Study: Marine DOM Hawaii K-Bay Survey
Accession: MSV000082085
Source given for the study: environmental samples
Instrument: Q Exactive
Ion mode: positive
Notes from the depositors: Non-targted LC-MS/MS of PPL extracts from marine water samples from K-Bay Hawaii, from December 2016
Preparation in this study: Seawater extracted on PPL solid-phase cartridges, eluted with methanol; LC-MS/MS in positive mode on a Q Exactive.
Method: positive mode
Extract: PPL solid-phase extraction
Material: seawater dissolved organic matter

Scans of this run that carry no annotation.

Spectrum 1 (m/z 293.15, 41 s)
mz <- c(85.0286, 99.0442, 110.0603, 120.0809, 136.0756, 166.0861, 176.1066, 230.1178, 247.1062, 247.1446, 248.0909, 248.1267, 249.1242, 258.1136, 261.1225, 275.1030, 275.1391, 276.0877, 276.1238, 276.1607, 277.1187, 293.1506)
ab <- c(3, 3, 3, 5, 3, 3, 3, 5, 3, 6, 4, 3, 3, 4, 9, 6, 20, 5, 19, 3, 3, 100)

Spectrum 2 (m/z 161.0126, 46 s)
mz <- c(78.9973, 84.9599, 97.0077, 99.0034, 102.9703, 111.0234, 116.9720, 117.9798, 120.0237, 120.8784, 120.9809, 121.0077, 122.0193, 130.0081, 133.0173, 134.0392, 137.9899, 138.0341, 139.0182, 139.0346, 148.0186, 151.0280)
ab <- c(7, 100, 33, 7, 18, 51, 13, 14, 18, 26, 7, 8, 37, 23, 13, 5, 9, 11, 12, 25, 31, 9)

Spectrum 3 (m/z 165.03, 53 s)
mz <- c(78.9973, 85.0286, 87.0443, 88.9526, 91.0540, 97.0077, 97.0284, 105.0697, 106.9920, 120.0808, 122.0598, 124.0872, 125.0026, 128.9864, 137.0390, 137.0599, 143.0019, 147.0233, 148.0176, 148.0268, 148.0758, 165.0340)
ab <- c(14, 3, 3, 3, 2, 86, 3, 3, 10, 33, 2, 2, 21, 2, 10, 2, 5, 44, 2, 3, 6, 100)

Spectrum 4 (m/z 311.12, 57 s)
mz <- c(83.0493, 97.0285, 111.0441, 124.0757, 166.0864, 204.1020, 206.0813, 220.0979, 248.0904, 249.1251, 250.1080, 265.1176, 266.1017, 267.1353, 275.1015, 276.0872, 293.1128, 293.1482, 294.1006, 295.0937, 295.1281, 311.1238)
ab <- c(9, 8, 9, 9, 9, 8, 10, 8, 18, 8, 11, 15, 14, 12, 10, 10, 38, 9, 26, 11, 9, 100)

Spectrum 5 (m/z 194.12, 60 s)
mz <- c(85.0286, 86.0966, 89.0598, 107.0491, 107.0702, 133.0860, 135.0441, 136.0476, 136.0759, 141.9706, 142.9785, 149.0596, 150.0914, 151.0969, 153.0154, 170.9735, 171.0266, 173.0057, 175.1194, 176.0703, 176.1053, 194.1177)
ab <- c(2, 2, 46, 5, 3, 12, 55, 6, 2, 1, 2, 2, 1, 2, 2, 3, 6, 2, 1, 2, 2, 100)

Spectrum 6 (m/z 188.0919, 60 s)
mz <- c(82.0652, 83.0494, 84.0446, 85.0286, 86.0602, 86.0964, 87.0442, 97.0286, 100.0757, 110.0601, 111.0441, 114.0551, 126.0551, 128.0707, 129.0548, 146.0607, 146.0812, 152.0707, 156.0652, 170.0814, 171.0231, 188.0917)
ab <- c(7, 30, 100, 53, 20, 8, 10, 8, 7, 15, 58, 14, 32, 87, 21, 8, 30, 8, 9, 27, 20, 38)

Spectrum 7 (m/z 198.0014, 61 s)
mz <- c(78.9973, 97.0078, 100.0757, 106.9920, 125.0026, 139.0391, 140.1070, 152.0704, 156.9746, 157.0975, 158.0031, 166.0861, 174.9851, 175.9850, 176.0134, 179.9905, 180.0649, 181.0986, 198.0011)
ab <- c(4, 12, 4, 39, 80, 3, 2, 2, 8, 3, 43, 3, 100, 6, 25, 4, 3, 3, 32)

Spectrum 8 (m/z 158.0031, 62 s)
mz <- c(78.9973, 88.9686, 90.9478, 97.0077, 106.9920, 125.0026, 125.9610, 128.9507, 135.9454, 146.9613, 148.0185, 153.9559)
ab <- c(10, 2, 2, 41, 46, 100, 2, 10, 5, 7, 2, 4)

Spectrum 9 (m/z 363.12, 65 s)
mz <- c(110.0595, 111.0437, 124.0759, 126.0543, 138.0547, 149.0229, 152.0567, 167.0808, 168.0643, 222.1110, 303.1311, 311.1075, 317.1060, 318.1411, 319.1265, 329.1180, 345.1059, 345.1442, 346.0984, 346.1365, 347.1240, 363.1216)
ab <- c(6, 3, 3, 6, 4, 7, 11, 7, 3, 4, 5, 3, 3, 4, 3, 3, 9, 3, 10, 9, 3, 100)

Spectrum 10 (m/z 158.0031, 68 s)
mz <- c(78.9972, 88.9685, 90.9477, 97.0077, 106.9920, 107.9505, 125.0026, 125.9610, 128.9507, 135.9454, 146.9613, 153.9559)
ab <- c(10, 2, 3, 41, 45, 2, 100, 3, 14, 7, 10, 5)

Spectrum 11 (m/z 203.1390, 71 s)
mz <- c(83.0494, 84.0446, 85.0285, 86.0601, 86.0966, 97.0284, 99.0441, 99.0916, 100.0758, 104.0706, 111.0441, 126.0556, 126.0916, 127.0386, 138.0549, 139.9825, 144.0655, 154.0868, 185.1286, 186.0767, 186.1127, 203.1391)
ab <- c(2, 2, 2, 2, 3, 2, 3, 2, 14, 4, 2, 2, 3, 2, 2, 2, 3, 2, 8, 2, 2, 100)

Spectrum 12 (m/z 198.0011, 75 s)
mz <- c(78.9972, 97.0076, 100.0756, 106.9920, 125.0025, 140.0705, 153.1023, 156.9748, 157.0970, 158.0029, 166.0863, 174.9850, 175.9848, 176.0134, 179.9909, 198.0008)
ab <- c(3, 8, 5, 29, 61, 2, 2, 7, 3, 31, 3, 100, 6, 18, 3, 33)

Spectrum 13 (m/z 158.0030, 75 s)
mz <- c(78.9972, 88.9685, 90.9477, 97.0076, 106.9919, 107.9504, 125.0025, 125.9609, 128.9507, 135.9453, 146.9613, 148.0185, 153.9559)
ab <- c(10, 3, 3, 41, 44, 3, 100, 4, 16, 8, 11, 2, 6)

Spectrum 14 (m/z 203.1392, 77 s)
mz <- c(83.0493, 85.0285, 86.0601, 86.0965, 97.0650, 99.0441, 100.0758, 104.0708, 111.0442, 112.0756, 126.0549, 126.0913, 128.0708, 139.9822, 144.0659, 154.0865, 158.1173, 171.0617, 184.9695, 185.1282, 186.1130, 203.1391)
ab <- c(4, 3, 3, 3, 3, 3, 14, 6, 3, 3, 4, 9, 3, 4, 6, 5, 4, 3, 3, 8, 4, 100)

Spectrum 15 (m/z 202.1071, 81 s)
mz <- c(75.0444, 83.0493, 84.0445, 84.9598, 86.0601, 97.0075, 97.0650, 98.0602, 99.0442, 100.0756, 110.0602, 111.0440, 124.0757, 125.0597, 126.0548, 128.0706, 142.0863, 143.0702, 171.0620, 184.0968, 184.9688, 202.1077)
ab <- c(56, 38, 100, 18, 26, 19, 33, 33, 75, 22, 31, 47, 24, 41, 33, 61, 42, 20, 19, 27, 36, 91)

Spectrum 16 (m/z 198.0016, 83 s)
mz <- c(78.9975, 97.0077, 100.0757, 106.9919, 125.0025, 126.9554, 138.0916, 156.9750, 158.0029, 166.0863, 174.9850, 175.9844, 176.0134, 179.9904, 181.0979, 198.0008)
ab <- c(2, 9, 5, 26, 52, 3, 2, 7, 27, 4, 100, 6, 18, 4, 2, 31)

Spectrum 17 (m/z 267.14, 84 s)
mz <- c(99.0439, 111.0442, 119.0854, 120.0808, 121.0847, 124.0760, 127.0392, 136.0619, 162.0911, 177.1025, 178.0862, 179.0820, 204.1022, 208.1335, 222.1136, 223.1066, 249.0033, 249.0866, 249.1236, 250.0685, 250.1047, 250.1448)
ab <- c(5, 5, 5, 100, 6, 5, 6, 5, 5, 5, 6, 5, 5, 10, 8, 8, 5, 15, 30, 8, 21, 5)

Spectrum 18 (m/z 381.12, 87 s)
mz <- c(111.0441, 126.0550, 138.0548, 204.0863, 229.0867, 232.0974, 317.1079, 318.1003, 319.1268, 321.1082, 335.1198, 336.1134, 337.1374, 345.1038, 346.0942, 363.1185, 363.1488, 363.1587, 364.1063, 364.1487, 365.1322, 381.1244)
ab <- c(19, 25, 27, 20, 20, 10, 28, 31, 11, 11, 11, 20, 11, 22, 26, 45, 11, 15, 65, 25, 24, 100)

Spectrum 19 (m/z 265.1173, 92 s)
mz <- c(111.0440, 120.0807, 126.0547, 127.0391, 128.0708, 170.0810, 180.1026, 188.0916, 205.0985, 206.1176, 219.1133, 220.0963, 221.1282, 230.0810, 230.1175, 237.9086, 247.1077, 247.1432, 248.0898, 248.1281, 249.1231, 265.1191)
ab <- c(7, 10, 3, 3, 10, 35, 3, 20, 3, 3, 8, 5, 5, 6, 3, 3, 23, 6, 18, 13, 6, 100)

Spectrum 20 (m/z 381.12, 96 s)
mz <- c(126.0551, 185.0963, 218.0818, 272.0929, 290.1027, 303.1329, 317.1072, 318.0614, 318.1006, 335.1199, 336.1105, 345.1059, 346.0923, 347.1189, 363.1169, 363.1556, 364.0643, 364.1008, 364.1455, 365.0947, 365.1322, 381.1241)
ab <- c(12, 13, 13, 12, 21, 25, 30, 11, 33, 34, 41, 27, 27, 24, 61, 30, 12, 61, 27, 24, 32, 100)

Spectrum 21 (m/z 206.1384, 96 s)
mz <- c(76.0760, 85.0649, 95.0492, 102.0550, 103.0755, 113.0599, 114.0551, 120.0809, 128.0704, 132.0660, 142.0501, 146.0812, 147.0811, 156.0658, 161.0599, 161.0958, 162.0912, 170.1172, 188.1280, 189.1023, 190.0864, 206.1384)
ab <- c(100, 10, 5, 33, 8, 14, 10, 27, 17, 13, 9, 15, 5, 12, 5, 4, 4, 19, 48, 12, 5, 73)

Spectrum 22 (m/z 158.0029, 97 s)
mz <- c(78.9972, 88.9685, 90.9477, 97.0076, 106.9919, 107.9504, 125.0025, 125.9609, 128.9506, 135.9453, 146.9613, 153.9558)
ab <- c(10, 4, 4, 43, 44, 3, 100, 5, 20, 10, 14, 8)

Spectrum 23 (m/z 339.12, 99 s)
mz <- c(124.0756, 152.0710, 187.0759, 205.0848, 218.0818, 232.0963, 248.0918, 276.0866, 277.1168, 293.1105, 294.0932, 295.1281, 303.0939, 304.0815, 304.1198, 305.1110, 321.1069, 321.1433, 322.0905, 322.1296, 323.1234, 339.1153)
ab <- c(19, 18, 20, 12, 12, 22, 23, 42, 28, 30, 40, 32, 22, 29, 21, 23, 100, 30, 77, 60, 54, 99)

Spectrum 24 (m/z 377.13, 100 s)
mz <- c(99.0439, 110.0602, 111.0440, 126.0557, 231.0838, 237.0760, 287.0994, 289.1161, 307.0824, 314.1100, 315.0962, 315.1305, 325.0900, 331.1217, 332.1184, 333.1069, 343.1005, 359.1240, 360.1141, 360.1563, 361.1013, 361.1409)
ab <- c(28, 24, 34, 25, 30, 27, 24, 29, 31, 24, 24, 28, 36, 26, 37, 26, 37, 34, 100, 42, 29, 39)

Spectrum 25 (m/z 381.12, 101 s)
mz <- c(136.0752, 168.0657, 185.0961, 201.0908, 229.0863, 274.1082, 289.1087, 317.1081, 318.0984, 319.0904, 319.1292, 335.1204, 336.1092, 337.1393, 345.1062, 346.0964, 347.1169, 363.1167, 364.1064, 364.1477, 365.1315, 381.1226)
ab <- c(12, 12, 12, 14, 28, 25, 13, 25, 37, 12, 26, 26, 43, 26, 33, 28, 24, 70, 82, 28, 33, 100)

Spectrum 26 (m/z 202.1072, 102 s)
mz <- c(75.0443, 83.0493, 84.0445, 86.0601, 86.0966, 97.0647, 98.0601, 99.0441, 100.0760, 110.0602, 111.0441, 124.0757, 125.0595, 126.0549, 128.0704, 132.1018, 142.0866, 152.0706, 170.0810, 184.0973, 184.9694, 202.1076)
ab <- c(61, 30, 100, 30, 46, 20, 27, 51, 23, 29, 42, 18, 32, 37, 64, 34, 48, 19, 22, 26, 23, 87)

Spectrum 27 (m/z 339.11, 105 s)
mz <- c(159.0806, 161.0962, 175.0751, 189.0912, 205.0856, 218.0820, 232.0968, 275.1004, 276.0833, 276.1229, 277.1157, 293.1097, 294.0981, 295.1277, 303.0934, 304.0818, 305.1089, 321.1071, 321.1445, 322.0921, 322.1281, 323.1220)
ab <- c(22, 22, 24, 27, 25, 23, 34, 24, 45, 24, 28, 39, 45, 44, 32, 38, 26, 100, 29, 78, 79, 60)

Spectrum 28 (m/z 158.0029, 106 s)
mz <- c(78.9973, 88.9685, 90.9477, 97.0076, 106.9919, 107.9504, 114.9715, 125.0025, 125.9610, 128.9507, 135.9454, 146.9613, 153.9559)
ab <- c(10, 4, 5, 40, 45, 4, 2, 100, 5, 20, 11, 14, 8)

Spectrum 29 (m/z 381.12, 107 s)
mz <- c(138.0549, 191.0701, 213.0912, 229.0855, 303.1332, 317.1089, 318.0986, 318.1349, 319.1258, 335.1230, 336.1099, 337.1391, 345.1039, 346.0963, 363.0742, 363.1165, 363.1484, 363.1575, 364.1008, 364.1511, 365.1337, 381.1231)
ab <- c(12, 10, 12, 11, 11, 27, 21, 12, 30, 17, 30, 11, 21, 28, 11, 58, 11, 12, 65, 35, 31, 100)

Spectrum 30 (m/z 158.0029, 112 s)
mz <- c(78.9972, 88.9685, 90.9477, 97.0076, 106.9919, 107.9504, 125.0025, 125.9610, 128.9507, 135.9453, 146.9613, 148.0184, 153.9559)
ab <- c(10, 4, 4, 39, 44, 4, 100, 5, 21, 10, 15, 2, 8)

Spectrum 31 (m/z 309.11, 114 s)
mz <- c(110.0600, 124.0757, 127.0391, 137.0949, 176.1074, 189.0912, 204.1021, 218.0829, 220.0968, 246.1130, 263.1019, 263.1368, 264.0861, 265.1176, 273.0850, 274.1093, 291.0966, 291.1330, 292.0840, 292.1158, 293.1140, 309.1054)
ab <- c(17, 14, 14, 15, 12, 15, 17, 13, 20, 15, 19, 16, 13, 26, 12, 13, 76, 41, 19, 34, 27, 100)

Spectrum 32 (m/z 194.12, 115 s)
mz <- c(89.0598, 91.0543, 107.0491, 107.0702, 107.0856, 133.0859, 135.0440, 136.0475, 147.1172, 148.1116, 149.0597, 150.0914, 151.0967, 166.0863, 170.9728, 176.0702, 176.1071, 177.1012, 178.1230, 194.1175)
ab <- c(23, 1, 3, 1, 1, 5, 48, 5, 1, 1, 1, 1, 1, 1, 1, 1, 2, 2, 1, 100)

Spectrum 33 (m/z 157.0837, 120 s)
mz <- c(78.9972, 97.0077, 106.9920, 125.0025, 157.0837)
ab <- c(9, 37, 44, 100, 23)

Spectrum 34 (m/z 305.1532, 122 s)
mz <- c(86.0967, 87.0442, 95.0494, 98.0602, 102.0550, 110.0605, 111.0441, 126.0547, 132.1020, 139.0389, 147.0764, 175.0722, 213.0918, 259.1431, 261.1230, 271.1170, 274.1440, 287.1024, 287.1330, 288.1270, 289.1199, 305.1548)
ab <- c(4, 3, 2, 3, 2, 1, 3, 3, 4, 2, 3, 3, 1, 1, 3, 2, 3, 3, 2, 2, 4, 100)

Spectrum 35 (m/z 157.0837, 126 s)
mz <- c(78.9972, 97.0077, 106.9920, 125.0025, 148.0186, 157.0840)
ab <- c(8, 38, 43, 100, 2, 9)

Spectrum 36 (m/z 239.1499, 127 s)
mz <- c(87.0441, 89.0598, 90.0630, 105.0697, 107.0705, 117.0546, 124.0760, 133.0859, 134.0893, 138.0662, 138.0914, 151.0966, 176.1073, 177.1122, 178.0861, 193.1337, 194.0801, 194.1176, 221.0939, 221.1278, 222.0760, 222.1108)
ab <- c(7, 100, 5, 3, 3, 2, 2, 41, 4, 3, 3, 3, 3, 3, 2, 2, 5, 4, 3, 5, 4, 7)

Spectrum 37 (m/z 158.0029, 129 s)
mz <- c(78.9972, 88.9685, 90.9477, 97.0076, 106.9919, 107.9503, 114.9714, 125.0025, 125.9609, 128.9507, 135.9453, 146.9613, 148.0184, 153.9559)
ab <- c(9, 4, 5, 43, 46, 3, 2, 100, 5, 22, 11, 15, 2, 9)

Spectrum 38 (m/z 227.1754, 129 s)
mz <- c(79.0544, 96.0808, 97.0648, 97.0841, 100.1121, 113.1073, 114.0914, 115.0755, 115.0947, 209.1649, 210.1680, 227.1755)
ab <- c(2, 21, 1, 2, 1, 4, 14, 1, 1, 24, 4, 100)

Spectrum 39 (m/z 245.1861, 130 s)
mz <- c(83.0857, 85.0286, 86.0965, 100.1121, 101.0595, 101.1153, 111.0441, 117.1386, 209.1649, 210.1487, 210.1684, 227.1755, 245.1859)
ab <- c(5, 3, 13, 100, 2, 8, 3, 8, 22, 4, 5, 11, 98)

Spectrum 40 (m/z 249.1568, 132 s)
mz <- c(162.0923, 176.1068, 203.9379, 204.1019, 205.0968, 226.9536, 227.0855, 231.1138, 231.1489, 232.0968, 232.1328, 249.1572)
ab <- c(1, 1, 1, 2, 1, 1, 1, 2, 1, 2, 1, 100)

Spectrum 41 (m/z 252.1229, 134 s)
mz <- c(87.0442, 99.0441, 104.1070, 107.0491, 107.0856, 121.1010, 124.0756, 146.0923, 148.0759, 166.0865, 189.0910, 190.0859, 193.0856, 206.1176, 207.1149, 208.0973, 221.0926, 234.1125, 235.1127, 235.1440, 236.0901, 252.1203)
ab <- c(4, 3, 8, 4, 4, 4, 4, 6, 4, 5, 4, 4, 5, 4, 7, 5, 12, 100, 27, 6, 7, 25)

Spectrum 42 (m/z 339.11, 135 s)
mz <- c(124.0758, 159.0806, 204.1022, 232.0966, 248.0925, 275.0981, 276.0836, 276.1225, 277.1181, 278.1020, 293.1100, 294.0950, 294.1364, 295.1277, 304.0814, 304.1196, 305.1086, 321.1058, 321.1446, 322.0925, 322.1323, 323.1217)
ab <- c(29, 29, 28, 32, 26, 37, 39, 26, 35, 26, 34, 43, 27, 28, 34, 36, 30, 100, 78, 77, 87, 52)

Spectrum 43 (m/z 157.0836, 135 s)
mz <- c(78.9972, 97.0076, 106.9920, 125.0025, 148.0185, 157.0839)
ab <- c(8, 40, 45, 100, 2, 11)

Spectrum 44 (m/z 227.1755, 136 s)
mz <- c(79.0544, 96.0808, 97.0648, 97.0841, 100.1120, 113.1073, 114.0914, 115.0754, 115.0947, 209.1649, 210.1681, 227.1755)
ab <- c(2, 22, 1, 1, 1, 4, 22, 1, 2, 23, 4, 100)

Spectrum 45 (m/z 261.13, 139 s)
mz <- c(86.0965, 97.0648, 113.0601, 215.1179, 243.1119, 244.1336, 261.1307)
ab <- c(1, 1, 1, 1, 1, 1, 100)

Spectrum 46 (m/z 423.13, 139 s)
mz <- c(97.0284, 114.0916, 124.0757, 209.0949, 227.1071, 297.1155, 341.1063, 359.1173, 360.1129, 361.1346, 377.1305, 378.1219, 387.1149, 388.1072, 388.1501, 389.1268, 405.1212, 405.1700, 406.1114, 406.1661, 407.1406, 423.1312)
ab <- c(12, 38, 13, 12, 13, 12, 13, 28, 27, 13, 12, 36, 27, 33, 12, 28, 56, 28, 49, 17, 39, 100)

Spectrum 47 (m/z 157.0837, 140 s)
mz <- c(78.9972, 97.0076, 106.9919, 115.0466, 125.0025, 148.0184, 157.0838)
ab <- c(9, 38, 46, 3, 100, 3, 21)

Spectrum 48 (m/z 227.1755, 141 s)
mz <- c(79.0544, 96.0807, 97.0648, 97.0840, 100.1120, 113.1073, 114.0913, 115.0754, 115.0947, 209.1648, 210.1679, 227.1755)
ab <- c(2, 22, 1, 2, 1, 4, 37, 1, 3, 23, 4, 100)

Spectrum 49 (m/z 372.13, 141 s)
mz <- c(86.0966, 89.0598, 111.0440, 133.0859, 173.0955, 189.0908, 205.0860, 245.0818, 247.0960, 263.0914, 273.1118, 291.0861, 309.0966, 319.0809, 319.1178, 336.1089, 337.0894, 337.1303, 354.1184, 355.0980, 356.0996, 372.1297)
ab <- c(56, 41, 39, 54, 38, 39, 52, 57, 40, 59, 58, 81, 78, 56, 50, 41, 90, 56, 47, 100, 38, 57)

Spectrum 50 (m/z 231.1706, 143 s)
mz <- c(83.0492, 84.0445, 86.0965, 87.0998, 95.0490, 100.0757, 111.0441, 118.0864, 125.0596, 126.0551, 128.0705, 132.1020, 138.0548, 140.0704, 168.1384, 185.1652, 186.1492, 196.1331, 208.9561, 214.1435, 215.1480, 231.1689)
ab <- c(3, 2, 100, 8, 2, 3, 4, 3, 2, 2, 6, 3, 2, 4, 3, 3, 6, 10, 5, 20, 3, 9)

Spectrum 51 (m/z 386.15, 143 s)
mz <- c(161.0956, 175.0752, 189.0908, 201.0911, 215.1071, 217.0860, 259.0964, 263.0917, 277.0695, 277.1064, 287.0909, 287.1272, 305.1019, 315.0849, 323.1126, 333.0972, 333.1316, 351.1089, 352.1053, 369.1189, 370.1151, 386.1452)
ab <- c(24, 26, 33, 25, 28, 27, 39, 24, 25, 30, 42, 28, 79, 34, 63, 49, 24, 100, 34, 75, 40, 35)

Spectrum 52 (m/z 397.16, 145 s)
mz <- c(114.0914, 185.0963, 213.0906, 215.1072, 271.0970, 299.0912, 317.1023, 333.0970, 334.0938, 334.1313, 335.1122, 352.1056, 361.1342, 362.0856, 362.1298, 363.1067, 379.1033, 379.1552, 380.0975, 380.1384, 381.1202, 397.1622)
ab <- c(39, 34, 38, 33, 34, 30, 42, 44, 34, 30, 41, 34, 30, 43, 47, 68, 74, 43, 53, 100, 66, 75)

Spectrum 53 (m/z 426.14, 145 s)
mz <- c(201.0913, 213.0912, 227.1059, 229.0859, 285.0754, 299.0910, 317.1020, 327.0854, 345.0960, 345.1346, 362.1256, 363.1067, 373.0895, 373.1299, 381.1234, 391.1005, 391.1479, 392.0997, 408.1322, 409.1140, 409.1627, 410.1095)
ab <- c(26, 35, 28, 25, 32, 36, 45, 29, 52, 32, 27, 62, 42, 26, 35, 100, 29, 27, 48, 88, 28, 26)

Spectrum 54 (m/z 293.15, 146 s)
mz <- c(108.0807, 110.0598, 120.0808, 136.0757, 154.0862, 162.0913, 204.1026, 230.0813, 230.1172, 232.0970, 234.1128, 247.1450, 248.0921, 249.1233, 261.1239, 263.1388, 275.1017, 275.1384, 276.0870, 276.1209, 277.1189, 293.1497)
ab <- c(3, 3, 4, 5, 3, 3, 3, 3, 3, 3, 3, 7, 4, 3, 4, 4, 6, 10, 4, 12, 4, 100)

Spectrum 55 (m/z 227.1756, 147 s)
mz <- c(79.0544, 96.0808, 97.0648, 97.0841, 100.1120, 113.1073, 114.0913, 115.0754, 115.0947, 209.1649, 210.1680, 227.1755)
ab <- c(2, 22, 1, 2, 5, 4, 45, 1, 4, 24, 4, 100)

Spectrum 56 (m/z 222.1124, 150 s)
mz <- c(91.0543, 103.0753, 116.0706, 117.0546, 119.0492, 120.0808, 135.0445, 145.0650, 149.0233, 163.0392, 163.0754, 166.0865, 176.1067, 176.9807, 177.1022, 178.1226, 199.9965, 204.1024, 204.1360, 205.1020, 205.1338, 222.1127)
ab <- c(10, 7, 7, 47, 15, 73, 7, 11, 8, 12, 34, 43, 18, 11, 16, 15, 10, 33, 7, 6, 14, 100)

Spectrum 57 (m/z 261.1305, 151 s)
mz <- c(84.0446, 86.0967, 132.1021, 243.1125, 261.1308)
ab <- c(1, 2, 1, 1, 100)

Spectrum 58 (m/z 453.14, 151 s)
mz <- c(96.0812, 100.1123, 111.0443, 114.0915, 209.1649, 227.1073, 227.1757, 228.1792, 311.0922, 329.1046, 373.0904, 373.1320, 389.1324, 401.1272, 417.1227, 418.1115, 419.0981, 419.1413, 435.1395, 436.1264, 447.3496, 453.1414)
ab <- c(5, 5, 3, 16, 16, 3, 100, 16, 4, 3, 3, 5, 5, 3, 6, 4, 6, 6, 10, 3, 6, 9)

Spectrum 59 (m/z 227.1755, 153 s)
mz <- c(83.0857, 96.0808, 100.1121, 101.1154, 113.1074, 114.0914, 115.0947, 209.1649, 210.1682, 227.1756)
ab <- c(4, 11, 100, 8, 2, 26, 2, 39, 7, 89)

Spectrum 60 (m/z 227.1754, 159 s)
mz <- c(83.0857, 100.1121, 101.1153, 114.0914, 209.1649, 210.1682, 227.1756)
ab <- c(4, 100, 8, 18, 28, 5, 40)
